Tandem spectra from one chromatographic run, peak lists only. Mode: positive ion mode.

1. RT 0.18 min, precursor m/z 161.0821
161.0822 100
120.0559 71
93.0452 62
68.0500 33
121.0637 28
119.0607 27
96.0448 25
95.0608 21
79.0297 14
134.0714 14
54.0345 14
92.0498 6
69.0452 6
108.0560 6
67.0298 5
111.0555 4
66.0105 3
80.0502 3

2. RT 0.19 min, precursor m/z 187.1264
63.9691 100
88.0220 29
96.7675 19
172.2557 7
69.0089 6
66.7450 5

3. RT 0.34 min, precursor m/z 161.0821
161.0823 100
120.0557 93
93.0451 69
68.0500 34
95.0607 28
121.0640 24
96.0448 23
119.0607 23
134.0712 18
79.0295 18
54.0345 8
69.0453 8
67.0296 7
111.0556 7
108.0561 5
92.0497 5
137.0591 4
66.0345 4
107.0602 4
94.0403 4

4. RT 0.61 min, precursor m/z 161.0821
161.0820 100
120.0558 76
93.0450 61
68.0500 38
121.0638 36
95.0606 22
96.0448 19
134.0710 17
119.0602 16
54.0345 16
79.0296 7
111.0558 7
92.0498 6
69.0457 5
108.0558 5
154.0147 4
136.0506 4
154.0022 4
54.0626 4
101.9578 4

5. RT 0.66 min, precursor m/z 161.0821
161.0821 100
120.0558 84
93.0452 60
68.0500 33
95.0607 26
121.0639 26
96.0446 25
134.0714 18
119.0605 15
54.0345 15
108.0560 6
107.0609 5
79.0297 5
92.0500 5
94.0405 5
69.0450 4
111.0557 4
67.0295 3

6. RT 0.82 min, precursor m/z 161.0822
161.0820 100
120.0557 66
121.0637 56
93.0451 39
134.0712 25
68.0500 21
79.0295 20
119.0605 11
96.0447 10
95.0606 9
80.0374 7
135.0664 6
67.0297 6
54.0345 6
92.0499 5
111.0553 5
107.0606 4
133.0635 4
138.0659 4
69.0452 3
105.0702 3
66.0342 3
108.0560 3
144.0554 3
81.0451 3
105.0449 2
80.0498 2
159.0665 2
139.0736 2
94.0404 2
132.0555 2
136.0500 2
94.0530 2
82.0530 2
122.0587 1
135.0747 1

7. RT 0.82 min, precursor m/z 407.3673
95.0858 100
109.1013 80
121.1013 58
81.0703 52
135.1168 50
107.0857 49
123.1168 49
147.1166 44
161.1323 40
203.1793 39
149.1323 35
137.1323 33
133.1011 31
93.0702 29
189.1635 26
217.1950 26
407.3670 26
119.0856 25
69.0704 24
175.1479 23
163.1478 22
105.0702 22
201.1637 20
215.1790 18
191.1794 18
269.2256 16
229.1947 16
173.1321 15
187.1485 15
83.0859 15
177.1639 12
243.2105 12
159.1167 11
97.1016 11
145.1012 10
67.0548 9

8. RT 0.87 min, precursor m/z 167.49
134.9199 100
79.0218 60
78.0140 38
152.9304 34
61.0114 24
150.9511 22
157.0110 22
62.9906 21
116.9094 17
90.9482 17
134.9561 15
71.9299 10
72.9376 10
123.9916 10
62.0192 10
114.9864 9
124.9896 8
117.9597 7
115.9842 7
152.9664 7
89.9403 6
143.9671 5
102.9481 5
81.0176 5
144.9878 5
141.0161 4
108.0168 4
149.9432 3
139.0002 3
107.9510 3
137.9435 3
88.9531 3
108.9585 3
87.9071 3
64.0149 2
125.9611 2

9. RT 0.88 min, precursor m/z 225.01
62.0191 100
165.0066 71
61.0113 21
137.0117 20
71.9299 15
90.9481 11
183.0172 11
55.9351 10
155.0222 9
150.9510 9
166.0079 9
146.9957 8
72.9377 8
118.9251 7
64.0150 7
151.9590 6
134.9562 6
179.9544 5
105.9174 5
196.9565 5
63.0224 5
178.9451 4
136.9357 4
155.9745 4
87.9068 4
89.9403 3
168.9620 3
134.9198 3
119.0014 3
152.9670 3
135.9276 2
117.9170 2
118.9428 2
133.9483 2
107.9507 2
163.9399 2

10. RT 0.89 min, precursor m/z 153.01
123.0084 100
109.0111 53
79.0217 52
101.0137 33
148.9770 22
61.0106 21
63.0064 17
141.0160 16
111.9686 16
122.9422 15
72.9370 14
71.9292 14
118.0162 14
130.9665 13
150.9510 12
114.0031 11
137.9286 9
90.9482 9
70.9417 7
134.9563 6
132.0135 6
139.0006 5
124.0061 5
111.0444 5
129.9791 4
110.0188 4
107.0495 4
63.9976 4
104.9313 4
140.9463 4
62.0139 3
88.9529 3
125.0600 3
70.9578 3
68.9426 3
57.9347 3

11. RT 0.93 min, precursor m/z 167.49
134.9198 100
79.0217 55
152.9303 36
157.0109 35
78.0139 32
61.0113 22
90.9481 19
116.9094 17
62.9905 16
150.9510 14
71.9299 12
134.9560 11
72.9376 10
114.9863 8
62.0192 7
143.9671 7
89.9403 7
123.9915 6
115.9840 6
141.0158 6
139.0001 5
124.9898 4
152.9659 4
149.9436 3
108.0167 3
102.9478 3
107.9507 3
144.9880 3
137.9433 3
155.9539 3
108.9587 3
55.9350 3
81.0174 3
153.9593 3
87.9069 2
125.9614 2

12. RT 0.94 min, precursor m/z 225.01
62.0192 100
165.0067 94
137.0117 30
61.0113 20
71.9299 16
183.0173 16
90.9480 13
146.9958 11
55.9351 11
155.0223 10
166.0076 10
72.9377 9
118.9250 8
150.9510 8
64.0149 8
134.9561 8
151.9589 7
196.9567 6
63.0225 6
105.9174 5
178.9449 5
136.9357 5
179.9555 4
87.9068 4
177.9563 4
155.9746 3
152.9663 3
133.9485 3
89.9405 3
108.9585 2
119.0011 2
136.9528 2
138.0124 2
118.9428 2
69.9506 2
134.9200 1

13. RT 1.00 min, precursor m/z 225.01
62.0191 100
165.0067 95
137.0117 28
61.0113 17
71.9298 16
183.0169 14
155.0223 13
90.9481 12
55.9351 11
146.9957 11
166.0075 10
64.0149 9
72.9377 8
118.9249 7
134.9561 6
151.9595 6
105.9171 5
150.9513 5
63.0223 5
178.9452 5
179.9542 4
89.9402 4
136.9353 4
119.0012 4
155.9748 3
87.9068 3
196.9566 3
177.9558 3
138.0124 3
152.9669 3
135.9274 3
136.9531 2
107.9509 2
133.9482 2
108.9585 2
163.9400 2

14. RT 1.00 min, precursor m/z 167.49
134.9198 100
79.0217 52
157.0109 48
152.9303 37
78.0139 26
61.0113 24
90.9481 18
116.9094 17
62.9906 14
150.9511 13
71.9299 11
72.9377 10
134.9559 10
141.0160 9
143.9671 9
139.0000 7
114.9864 6
62.0191 6
89.9403 5
144.9880 4
107.0858 4
152.9666 4
149.9432 4
102.9479 4
137.9432 4
107.9506 3
123.9917 3
88.9530 3
149.0232 3
155.9540 3
115.9844 3
93.0703 3
79.0546 3
81.0174 2
108.9585 2
87.9068 2

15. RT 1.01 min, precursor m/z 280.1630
280.1632 100
149.0233 16
61.0112 6
150.0266 2
219.0569 2
118.8999 2
71.0861 2
183.1063 2
168.0976 1

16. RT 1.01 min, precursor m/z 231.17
114.0916 100
131.1179 20
213.1597 11
85.9801 6
214.1440 6
115.0949 4
55.0549 4
101.0600 4
96.0813 2
83.0497 2
72.0814 1
231.1703 1
214.1632 1

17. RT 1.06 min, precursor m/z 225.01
165.0066 100
62.0191 99
137.0116 28
71.9299 18
183.0170 15
61.0113 15
90.9481 12
155.0223 11
146.9958 11
55.9351 10
166.0076 10
72.9377 8
118.9251 7
64.0149 7
150.9511 6
134.9562 6
105.9172 5
63.0224 5
155.9746 4
178.9462 4
136.9353 4
151.9587 4
179.9536 4
196.9564 4
177.9561 4
87.9069 3
114.0913 3
89.9401 3
119.0013 3
133.9485 2
138.0127 2
96.0810 2
116.9092 2
135.9280 2
134.9197 1
152.9668 1

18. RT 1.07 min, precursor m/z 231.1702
114.0915 100
131.1180 18
213.1597 14
214.1434 5
170.9556 5
101.0599 3
61.0112 3
55.0548 3
72.0812 2
115.0947 2
146.9462 2
150.9504 2
83.0495 2
96.0812 2
214.1632 2
132.1219 2
61.0734 1
80.0867 1
217.9162 1

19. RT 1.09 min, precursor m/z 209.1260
209.1260 100
203.9383 30
185.9639 17
167.9539 12
134.9195 10
185.9283 9
81.0703 7
186.9283 6
79.0215 5
177.0186 4
152.9300 2
194.0216 2
149.9437 2
145.0677 2
79.0546 1
71.9297 1
149.0600 1
186.9657 1
62.0191 1
137.9428 1
121.1010 1
90.9481 1

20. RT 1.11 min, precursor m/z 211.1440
152.1070 100
194.1176 47
176.1069 28
110.0603 16
137.0598 15
98.0604 13
166.1224 7
153.1106 6
195.1210 4
79.0546 2
97.0652 1
82.0657 1
177.1095 1
124.1127 1
187.9171 1
114.0912 1
150.9512 1
157.0118 1
147.0439 1

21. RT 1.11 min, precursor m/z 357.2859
227.1753 100
114.0915 90
244.2019 51
357.2860 47
131.1179 35
340.2589 31
209.1647 23
96.0811 12
339.2746 12
322.2480 12
226.1910 8
228.1778 6
113.1076 5
341.2639 5
245.2054 4
115.0947 3
61.0113 3
210.1485 2
268.8881 1
69.0704 1
228.1588 1
210.1676 1
241.0613 1

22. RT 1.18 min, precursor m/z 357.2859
227.1752 100
114.0915 87
244.2017 59
357.2859 51
340.2589 34
131.1179 32
209.1647 26
96.0810 15
322.2483 12
339.2747 10
226.1917 8
64.0587 7
228.1785 7
113.1077 5
245.2059 4
341.2629 4
115.0948 3
210.1479 2
69.0705 2
64.0625 2
228.1584 1
115.0755 1

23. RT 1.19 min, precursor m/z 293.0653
219.0649 100
247.0599 88
221.0442 86
159.0439 79
187.0388 79
215.0337 68
193.0493 48
85.0288 46
263.0547 46
275.0546 39
205.0493 35
195.0287 34
293.0652 33
191.0336 29
204.0415 26
233.0439 25
191.0701 24
216.0406 24
217.0492 22
232.0368 20
229.0493 18
243.0286 18
176.0462 15
177.0544 14
260.0311 14
245.0444 14
209.0444 13
203.0334 13
257.0447 13
177.0184 13
179.0333 12
199.0392 12
131.0494 11
181.0491 10
175.0391 10
147.0441 10

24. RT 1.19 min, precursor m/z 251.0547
205.0493 100
233.0442 70
219.0285 34
177.0544 33
191.0336 26
175.0387 19
147.0439 12
206.0528 8
173.0230 8
190.0258 7
119.0490 6
234.0474 6
145.0282 5
149.0595 4
162.0310 4
192.0395 4
233.1245 3
220.0317 3
163.0386 3
218.0212 3
178.0576 3
251.0545 2
164.0466 2
176.0424 2
161.0596 2
179.0340 2
179.0696 2
223.0605 2
201.0176 1
208.0354 1
181.0495 1
103.0540 1
131.0488 1
153.0540 1

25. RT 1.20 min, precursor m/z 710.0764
322.9838 100
321.9762 87
418.0183 51
334.9836 49
333.9760 37
281.9812 16
221.0440 15
400.0077 13
287.9706 12
307.9608 11
339.9871 10
315.9652 9
209.0442 9
401.0152 9
266.9581 9
279.9654 8
303.9654 8
364.9940 7
280.9719 7
340.9943 7
352.9949 7
363.9857 7
306.9536 6
305.9818 6
264.9787 6
208.0363 6
263.9701 6
318.9535 6
282.9880 5
309.9754 5
419.0223 5
319.9601 5
233.0434 5
381.9977 5
347.9921 5
173.9605 5

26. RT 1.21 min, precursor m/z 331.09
182.0528 100
234.0476 83
181.0494 77
206.0525 65
222.0474 58
248.0629 57
220.0682 55
192.0368 54
264.0580 48
198.0475 46
196.0321 46
178.0213 40
210.0475 40
246.0477 33
205.0489 32
197.0462 31
177.0179 31
194.0528 30
191.0335 30
195.0285 29
85.0288 28
63.9777 27
233.0432 25
188.0424 24
276.0582 24
176.0424 24
216.0367 23
221.0443 22
183.0545 22
219.0653 22
209.0456 22
160.0472 21
224.0275 20
235.0489 20
134.0314 19
133.0283 18

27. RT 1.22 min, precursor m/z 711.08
322.9838 100
334.9837 54
321.9764 39
418.0188 26
333.9762 19
221.0439 12
307.9604 9
323.9865 9
281.9814 8
319.9600 8
335.9884 8
401.0148 8
280.9731 8
209.0441 7
352.9945 7
266.9577 7
282.9885 7
340.9942 7
419.0218 7
264.9785 6
400.0093 6
364.9934 6
279.9653 6
287.9713 5
339.9867 5
315.9670 4
263.9681 4
305.9813 4
306.9525 4
303.9652 4
233.0440 4
383.0022 4
455.9747 4
208.0362 3
263.0555 3
318.9522 3

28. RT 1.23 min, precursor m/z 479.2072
479.2073 100
347.1655 10
335.0932 1
348.1688 1

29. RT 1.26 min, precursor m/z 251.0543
205.0492 100
233.0441 67
219.0286 35
177.0545 33
191.0336 25
175.0387 18
147.0437 13
206.0526 8
190.0259 7
119.0493 6
64.8958 6
173.0235 6
149.0595 6
145.0284 5
234.0473 5
192.0396 4
233.1259 4
220.0317 3
251.0541 2
162.0311 2
164.0462 2
163.0387 2
223.0595 2
201.0172 1
159.0430 1
181.0493 1
178.0582 1
176.0437 1
55.0184 1
179.0331 1

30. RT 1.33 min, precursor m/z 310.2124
180.1018 100
152.1070 79
114.0916 44
162.0912 30
96.0447 18
64.0196 16
84.0449 16
197.0445 15
131.1179 13
179.1177 12
181.0495 7
181.1055 5
221.0444 3
64.0159 3
219.0662 3
103.0394 2
247.0610 2
134.0965 2
233.0449 2
205.0499 2
153.1098 2
193.0495 1
223.0247 1
69.0337 1
293.1876 1
60.0019 1
276.7095 1
238.7674 1
191.8761 1
193.9348 1
163.0947 1

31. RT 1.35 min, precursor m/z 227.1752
100.1124 100
209.1647 14
227.1756 12
167.0035 9
114.0916 7
83.0860 6
101.1158 5
55.0548 4
139.0088 3
167.0702 2
203.9387 1

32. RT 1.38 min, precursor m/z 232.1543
114.0915 100
214.1436 24
132.1019 19
55.0550 6
101.0600 5
115.0950 5
96.0813 5
83.0496 3
69.0704 3
115.0758 3
215.1470 2

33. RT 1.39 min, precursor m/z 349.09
185.0419 100
222.9753 14
187.0379 12
134.0604 11
78.9358 11
55.0594 10
56.9094 10

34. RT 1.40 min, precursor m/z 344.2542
114.0915 100
227.1753 33
131.1179 18
326.2434 14
244.2015 13
327.2259 13
228.1592 12
89.0602 7
96.0811 6
115.0948 4
214.1433 3
133.0859 2
69.0704 2
228.1791 2
195.1487 2
101.0601 2
226.1913 1

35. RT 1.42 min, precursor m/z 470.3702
114.0915 100
227.1753 86
357.2857 53
244.2018 52
470.3699 51
209.1646 45
340.2590 43
322.2486 35
96.0811 23
453.3439 23
131.1179 20
452.3590 20
226.1912 20
228.1595 12
339.2749 10
113.1076 7
228.1793 7
358.2895 7
435.3320 6
454.3485 5
245.2047 4
323.2549 4
210.1683 4
341.2608 4
115.0948 4
69.0705 3
210.1491 3
208.1814 1
436.3342 1

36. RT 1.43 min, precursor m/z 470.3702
114.0915 100
227.1752 79
244.2019 44
357.2858 44
209.1648 40
470.3701 38
340.2579 36
322.2486 32
96.0812 22
131.1179 21
453.3452 20
226.1912 18
358.2891 14
228.1789 14
452.3594 13
339.2756 12
341.2643 12
454.3465 11
228.1589 11
323.2534 10
245.2051 9
210.1682 8
113.1075 8
115.0949 8
435.3318 4
69.0703 4
229.1622 3
210.1483 3
436.3356 3
97.0846 2
359.2905 2
132.1212 2
208.1812 1
115.0755 1
97.0650 1
455.3498 1

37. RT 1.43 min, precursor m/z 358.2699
114.0915 100
228.1593 81
245.1859 42
227.1753 40
358.2697 27
341.2426 21
340.2591 17
132.1019 17
209.1648 15
96.0812 12
229.1625 7
322.2491 6
113.1076 4
115.0949 4
342.2472 4
131.1178 4
69.0702 4
115.0755 3
246.1892 3
226.1914 2
210.1681 2
97.0654 1
244.2010 1

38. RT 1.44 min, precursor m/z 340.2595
209.1648 100
114.0915 91
96.0811 77
340.2592 63
227.1753 51
113.1075 34
322.2485 30
226.1915 12
69.0705 12
228.1591 11
210.1679 7
115.0755 5
228.1790 4
97.0651 4
323.2511 3
79.0546 3
115.0948 3
97.0845 2
210.1494 2
73.0653 1
132.1020 1
71.0859 1

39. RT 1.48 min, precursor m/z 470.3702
114.0916 100
227.1753 78
470.3695 56
357.2857 55
244.2019 48
209.1647 47
340.2587 45
322.2489 39
453.3448 29
96.0812 24
131.1180 22
452.3597 20
226.1912 19
339.2752 12
228.1593 12
358.2899 9
113.1074 7
228.1786 7
435.3331 6
323.2530 5
115.0949 5
341.2630 5
454.3449 4
245.2056 4
210.1675 3
210.1488 2
97.0651 2
69.0703 2
322.2871 2
271.1373 1
451.1837 1
66.0811 1
74.0003 1

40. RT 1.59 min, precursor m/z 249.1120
249.1118 100
159.0802 82
187.0752 59
204.0780 43
131.0854 38
189.0911 29
188.9247 22
129.0701 22
161.0956 20
157.0645 18
231.1015 18
171.0801 16
170.9141 11
199.0751 9
221.1176 9
65.9026 9
170.0726 6
216.0775 6
143.0855 5
144.0569 5
133.0645 5
173.0595 4
203.0706 4
217.0837 4
141.0697 4
205.0838 4
188.0799 4
175.0757 4
145.0648 3
153.0696 3
128.0626 3
174.0673 3
169.0766 3
160.0824 3
221.0806 3
183.8292 3

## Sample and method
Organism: Euphorbiaceae
Instrument: Q-Exactive Plus
Preparation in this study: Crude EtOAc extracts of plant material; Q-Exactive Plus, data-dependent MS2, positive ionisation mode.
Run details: material: plant crude extract; method: Q-Exactive Plus, ddMS2, positive mode; extract: ethyl acetate; setting: New Caledonia
Study: New Caledonian Euphorbiaceae part1
